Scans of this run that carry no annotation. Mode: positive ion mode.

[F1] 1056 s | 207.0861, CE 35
x=88.912 | RelativeIntensity=25
x=110.980 | RelativeIntensity=6
x=127.056 | RelativeIntensity=12
x=128.853 | RelativeIntensity=18
x=133.060 | RelativeIntensity=50
x=145.045 | RelativeIntensity=33
x=146.969 | RelativeIntensity=10
x=151.145 | RelativeIntensity=93
x=161.039 | RelativeIntensity=7
x=162.098 | RelativeIntensity=6
x=171.028 | RelativeIntensity=7
x=175.032 | RelativeIntensity=7
x=178.828 | RelativeIntensity=9
x=188.983 | RelativeIntensity=100

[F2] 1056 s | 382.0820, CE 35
x=186.037 | RelativeIntensity=7
x=200.932 | RelativeIntensity=11
x=216.039 | RelativeIntensity=7
x=218.018 | RelativeIntensity=6
x=236.168 | RelativeIntensity=18
x=247.879 | RelativeIntensity=6
x=253.052 | RelativeIntensity=100
x=257.816 | RelativeIntensity=8
x=307.202 | RelativeIntensity=14
x=309.207 | RelativeIntensity=7
x=317.986 | RelativeIntensity=11
x=319.933 | RelativeIntensity=25
x=336.035 | RelativeIntensity=7
x=364.199 | RelativeIntensity=56

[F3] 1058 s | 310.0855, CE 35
x=163.969 | RelativeIntensity=22
x=180.976 | RelativeIntensity=100
x=235.068 | RelativeIntensity=15
x=292.065 | RelativeIntensity=9
x=293.148 | RelativeIntensity=3

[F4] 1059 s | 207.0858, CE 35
x=88.942 | RelativeIntensity=19
x=126.897 | RelativeIntensity=8
x=128.940 | RelativeIntensity=21
x=133.066 | RelativeIntensity=47
x=145.002 | RelativeIntensity=26
x=146.924 | RelativeIntensity=12
x=151.073 | RelativeIntensity=100
x=160.966 | RelativeIntensity=8
x=170.953 | RelativeIntensity=9
x=174.963 | RelativeIntensity=8
x=176.013 | RelativeIntensity=7
x=177.084 | RelativeIntensity=6
x=189.027 | RelativeIntensity=85
x=191.016 | RelativeIntensity=7

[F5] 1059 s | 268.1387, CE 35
x=89.021 | RelativeIntensity=17
x=134.915 | RelativeIntensity=18
x=135.998 | RelativeIntensity=100
x=144.887 | RelativeIntensity=11
x=182.042 | RelativeIntensity=12
x=187.112 | RelativeIntensity=13
x=197.140 | RelativeIntensity=7
x=212.142 | RelativeIntensity=7
x=222.967 | RelativeIntensity=8
x=226.812 | RelativeIntensity=17
x=232.824 | RelativeIntensity=46
x=250.083 | RelativeIntensity=58
x=250.896 | RelativeIntensity=64
x=252.233 | RelativeIntensity=9

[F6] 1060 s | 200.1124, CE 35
x=99.900 | RelativeIntensity=5
x=122.004 | RelativeIntensity=15
x=136.156 | RelativeIntensity=8
x=140.032 | RelativeIntensity=8
x=146.155 | RelativeIntensity=9
x=152.003 | RelativeIntensity=11
x=154.110 | RelativeIntensity=19
x=157.922 | RelativeIntensity=7
x=164.069 | RelativeIntensity=14
x=169.862 | RelativeIntensity=9
x=172.220 | RelativeIntensity=19
x=181.948 | RelativeIntensity=100
x=182.934 | RelativeIntensity=47
x=191.171 | RelativeIntensity=9

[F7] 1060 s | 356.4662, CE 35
x=146.903 | RelativeIntensity=8
x=147.928 | RelativeIntensity=8
x=160.029 | RelativeIntensity=11
x=193.007 | RelativeIntensity=7
x=194.114 | RelativeIntensity=44
x=269.902 | RelativeIntensity=6
x=285.815 | RelativeIntensity=7
x=288.862 | RelativeIntensity=5
x=311.105 | RelativeIntensity=8
x=312.192 | RelativeIntensity=6
x=314.803 | RelativeIntensity=43
x=319.804 | RelativeIntensity=9
x=338.310 | RelativeIntensity=100
x=339.322 | RelativeIntensity=6

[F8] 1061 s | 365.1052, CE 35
x=184.941 | RelativeIntensity=70
x=188.978 | RelativeIntensity=3
x=203.013 | RelativeIntensity=100
x=212.984 | RelativeIntensity=6
x=240.956 | RelativeIntensity=5
x=248.952 | RelativeIntensity=2
x=273.186 | RelativeIntensity=5
x=274.281 | RelativeIntensity=8
x=275.109 | RelativeIntensity=6
x=300.905 | RelativeIntensity=4
x=305.051 | RelativeIntensity=18
x=319.352 | RelativeIntensity=2
x=329.122 | RelativeIntensity=4
x=347.095 | RelativeIntensity=40

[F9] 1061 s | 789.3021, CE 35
x=617.547 | RelativeIntensity=100
x=683.192 | RelativeIntensity=28
x=731.458 | RelativeIntensity=27

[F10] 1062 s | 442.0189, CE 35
x=146.953 | RelativeIntensity=17
x=306.974 | RelativeIntensity=26
x=308.103 | RelativeIntensity=53
x=345.857 | RelativeIntensity=39
x=349.763 | RelativeIntensity=15
x=353.947 | RelativeIntensity=27
x=360.398 | RelativeIntensity=81
x=361.101 | RelativeIntensity=37
x=380.252 | RelativeIntensity=20
x=388.175 | RelativeIntensity=17
x=395.875 | RelativeIntensity=100
x=418.922 | RelativeIntensity=24
x=424.090 | RelativeIntensity=34
x=424.712 | RelativeIntensity=19

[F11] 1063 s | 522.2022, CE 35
x=180.208 | RelativeIntensity=20
x=324.710 | RelativeIntensity=70
x=339.184 | RelativeIntensity=37
x=342.782 | RelativeIntensity=100
x=389.890 | RelativeIntensity=19
x=393.226 | RelativeIntensity=63
x=406.026 | RelativeIntensity=17
x=440.012 | RelativeIntensity=26
x=459.436 | RelativeIntensity=55
x=477.881 | RelativeIntensity=24
x=486.230 | RelativeIntensity=47
x=487.098 | RelativeIntensity=30
x=504.326 | RelativeIntensity=71
x=505.002 | RelativeIntensity=24

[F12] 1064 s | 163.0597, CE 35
x=84.892 | RelativeIntensity=4
x=89.037 | RelativeIntensity=10
x=96.926 | RelativeIntensity=2
x=102.987 | RelativeIntensity=12
x=107.018 | RelativeIntensity=33
x=108.993 | RelativeIntensity=2
x=116.936 | RelativeIntensity=100
x=119.957 | RelativeIntensity=5
x=120.996 | RelativeIntensity=17
x=127.053 | RelativeIntensity=12
x=130.996 | RelativeIntensity=4
x=133.021 | RelativeIntensity=2
x=134.959 | RelativeIntensity=21
x=144.979 | RelativeIntensity=65

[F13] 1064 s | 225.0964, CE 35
x=104.901 | RelativeIntensity=13
x=147.077 | RelativeIntensity=10
x=162.992 | RelativeIntensity=7
x=164.911 | RelativeIntensity=11
x=168.951 | RelativeIntensity=6
x=179.117 | RelativeIntensity=9
x=183.074 | RelativeIntensity=11
x=183.949 | RelativeIntensity=18
x=189.115 | RelativeIntensity=11
x=196.986 | RelativeIntensity=18
x=204.056 | RelativeIntensity=7
x=206.953 | RelativeIntensity=100
x=208.171 | RelativeIntensity=18
x=209.085 | RelativeIntensity=57

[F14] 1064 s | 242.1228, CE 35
x=83.998 | RelativeIntensity=23
x=128.016 | RelativeIntensity=42
x=129.010 | RelativeIntensity=7
x=144.076 | RelativeIntensity=15
x=177.047 | RelativeIntensity=8
x=182.045 | RelativeIntensity=12
x=183.036 | RelativeIntensity=26
x=188.943 | RelativeIntensity=18
x=195.991 | RelativeIntensity=86
x=197.045 | RelativeIntensity=58
x=207.025 | RelativeIntensity=9
x=213.958 | RelativeIntensity=15
x=224.030 | RelativeIntensity=100
x=224.944 | RelativeIntensity=40

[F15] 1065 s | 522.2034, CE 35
x=163.083 | RelativeIntensity=21
x=315.243 | RelativeIntensity=24
x=324.810 | RelativeIntensity=100
x=342.659 | RelativeIntensity=19
x=346.092 | RelativeIntensity=22
x=351.182 | RelativeIntensity=40
x=388.336 | RelativeIntensity=28
x=392.809 | RelativeIntensity=95
x=400.361 | RelativeIntensity=20
x=478.884 | RelativeIntensity=30
x=486.523 | RelativeIntensity=25
x=487.146 | RelativeIntensity=59
x=503.942 | RelativeIntensity=97
x=505.011 | RelativeIntensity=71

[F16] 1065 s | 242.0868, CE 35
x=83.989 | RelativeIntensity=23
x=84.950 | RelativeIntensity=7
x=128.080 | RelativeIntensity=39
x=129.158 | RelativeIntensity=7
x=144.087 | RelativeIntensity=18
x=158.183 | RelativeIntensity=5
x=168.014 | RelativeIntensity=7
x=176.912 | RelativeIntensity=6
x=183.104 | RelativeIntensity=7
x=196.047 | RelativeIntensity=100
x=197.117 | RelativeIntensity=22
x=214.196 | RelativeIntensity=6
x=224.085 | RelativeIntensity=52
x=225.054 | RelativeIntensity=21

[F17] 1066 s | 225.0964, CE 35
x=104.984 | RelativeIntensity=13
x=126.838 | RelativeIntensity=4
x=147.051 | RelativeIntensity=16
x=163.040 | RelativeIntensity=6
x=164.861 | RelativeIntensity=11
x=179.040 | RelativeIntensity=18
x=182.869 | RelativeIntensity=5
x=183.961 | RelativeIntensity=29
x=189.059 | RelativeIntensity=20
x=197.018 | RelativeIntensity=12
x=206.946 | RelativeIntensity=100
x=208.097 | RelativeIntensity=23
x=209.086 | RelativeIntensity=80
x=210.863 | RelativeIntensity=7

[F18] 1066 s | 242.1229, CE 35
x=84.015 | RelativeIntensity=25
x=85.058 | RelativeIntensity=13
x=128.047 | RelativeIntensity=31
x=129.076 | RelativeIntensity=13
x=182.183 | RelativeIntensity=10
x=182.999 | RelativeIntensity=17
x=188.930 | RelativeIntensity=10
x=196.027 | RelativeIntensity=95
x=197.113 | RelativeIntensity=47
x=201.034 | RelativeIntensity=13
x=206.757 | RelativeIntensity=14
x=214.233 | RelativeIntensity=12
x=223.919 | RelativeIntensity=100
x=224.926 | RelativeIntensity=59

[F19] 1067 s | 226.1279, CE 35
x=162.925 | RelativeIntensity=9
x=180.069 | RelativeIntensity=6
x=181.060 | RelativeIntensity=4
x=184.962 | RelativeIntensity=3
x=190.184 | RelativeIntensity=4
x=190.984 | RelativeIntensity=27
x=207.980 | RelativeIntensity=76
x=208.912 | RelativeIntensity=100
x=210.105 | RelativeIntensity=3

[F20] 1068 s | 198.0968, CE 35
x=68.934 | RelativeIntensity=40
x=80.978 | RelativeIntensity=55
x=82.968 | RelativeIntensity=100
x=93.026 | RelativeIntensity=33
x=94.970 | RelativeIntensity=53
x=97.006 | RelativeIntensity=94
x=99.959 | RelativeIntensity=28
x=106.971 | RelativeIntensity=78
x=110.996 | RelativeIntensity=44
x=114.012 | RelativeIntensity=29
x=121.074 | RelativeIntensity=62
x=128.074 | RelativeIntensity=27
x=162.956 | RelativeIntensity=22
x=180.037 | RelativeIntensity=87

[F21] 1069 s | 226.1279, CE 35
x=162.861 | RelativeIntensity=9
x=180.098 | RelativeIntensity=7
x=185.019 | RelativeIntensity=2
x=190.846 | RelativeIntensity=27
x=198.077 | RelativeIntensity=4
x=207.965 | RelativeIntensity=74
x=208.824 | RelativeIntensity=100

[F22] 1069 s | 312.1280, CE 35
x=129.949 | RelativeIntensity=13
x=147.025 | RelativeIntensity=4
x=163.961 | RelativeIntensity=4
x=165.008 | RelativeIntensity=23
x=165.998 | RelativeIntensity=4
x=181.020 | RelativeIntensity=12
x=182.215 | RelativeIntensity=11
x=182.999 | RelativeIntensity=100
x=253.063 | RelativeIntensity=3
x=265.992 | RelativeIntensity=4
x=267.762 | RelativeIntensity=3
x=270.878 | RelativeIntensity=41
x=294.003 | RelativeIntensity=20
x=295.080 | RelativeIntensity=12

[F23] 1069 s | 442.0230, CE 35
x=210.144 | RelativeIntensity=21
x=217.260 | RelativeIntensity=33
x=279.089 | RelativeIntensity=71
x=338.242 | RelativeIntensity=64
x=350.153 | RelativeIntensity=40
x=352.021 | RelativeIntensity=29
x=363.384 | RelativeIntensity=20
x=367.945 | RelativeIntensity=36
x=368.971 | RelativeIntensity=25
x=377.954 | RelativeIntensity=32
x=379.201 | RelativeIntensity=30
x=396.037 | RelativeIntensity=48
x=397.784 | RelativeIntensity=35
x=423.911 | RelativeIntensity=100

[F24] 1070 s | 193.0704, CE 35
x=129.060 | RelativeIntensity=8
x=139.080 | RelativeIntensity=4
x=146.878 | RelativeIntensity=100
x=156.961 | RelativeIntensity=33
x=163.065 | RelativeIntensity=4
x=164.030 | RelativeIntensity=3
x=164.914 | RelativeIntensity=11
x=175.018 | RelativeIntensity=21

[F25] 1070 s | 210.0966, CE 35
x=174.859 | RelativeIntensity=5
x=192.947 | RelativeIntensity=100

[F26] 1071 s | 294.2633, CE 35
x=173.007 | RelativeIntensity=2
x=176.943 | RelativeIntensity=5
x=203.871 | RelativeIntensity=3
x=249.107 | RelativeIntensity=100
x=253.144 | RelativeIntensity=2
x=276.014 | RelativeIntensity=19
x=277.198 | RelativeIntensity=11

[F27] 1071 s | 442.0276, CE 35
x=136.006 | RelativeIntensity=8
x=191.108 | RelativeIntensity=14
x=307.172 | RelativeIntensity=10
x=312.974 | RelativeIntensity=17
x=321.961 | RelativeIntensity=26
x=330.380 | RelativeIntensity=10
x=357.148 | RelativeIntensity=11
x=359.211 | RelativeIntensity=31
x=375.900 | RelativeIntensity=11
x=393.962 | RelativeIntensity=10
x=396.376 | RelativeIntensity=25
x=410.125 | RelativeIntensity=19
x=412.405 | RelativeIntensity=9
x=423.996 | RelativeIntensity=100

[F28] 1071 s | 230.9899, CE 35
x=111.026 | RelativeIntensity=44
x=140.936 | RelativeIntensity=15
x=142.016 | RelativeIntensity=28
x=143.037 | RelativeIntensity=40
x=145.050 | RelativeIntensity=14
x=147.028 | RelativeIntensity=16
x=171.027 | RelativeIntensity=45
x=184.093 | RelativeIntensity=25
x=185.117 | RelativeIntensity=30
x=189.899 | RelativeIntensity=26
x=203.058 | RelativeIntensity=20
x=212.113 | RelativeIntensity=87
x=213.088 | RelativeIntensity=100
x=214.114 | RelativeIntensity=21

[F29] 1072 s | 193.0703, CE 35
x=86.925 | RelativeIntensity=2
x=128.974 | RelativeIntensity=10
x=146.890 | RelativeIntensity=100
x=147.968 | RelativeIntensity=3
x=157.021 | RelativeIntensity=39
x=162.904 | RelativeIntensity=5
x=163.968 | RelativeIntensity=3
x=164.959 | RelativeIntensity=12
x=174.936 | RelativeIntensity=23
x=175.982 | RelativeIntensity=3

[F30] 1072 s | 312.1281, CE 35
x=128.961 | RelativeIntensity=2
x=130.072 | RelativeIntensity=10
x=147.067 | RelativeIntensity=5
x=165.152 | RelativeIntensity=7
x=166.077 | RelativeIntensity=2
x=181.034 | RelativeIntensity=9
x=182.081 | RelativeIntensity=8
x=183.031 | RelativeIntensity=100
x=267.981 | RelativeIntensity=2
x=270.985 | RelativeIntensity=45
x=276.701 | RelativeIntensity=2
x=294.102 | RelativeIntensity=18
x=295.139 | RelativeIntensity=16

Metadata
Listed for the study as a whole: Petroselinum crispum, blank sample
Instrument: LTQ-FT (Thermo Fisher Scientific)
Run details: cultivar: Paramount; organism: Petroselinum crispum; treatment: greenhouse grown, 34S labeled; tissue: shoot
Dataset: LC-MS analysis of parsley
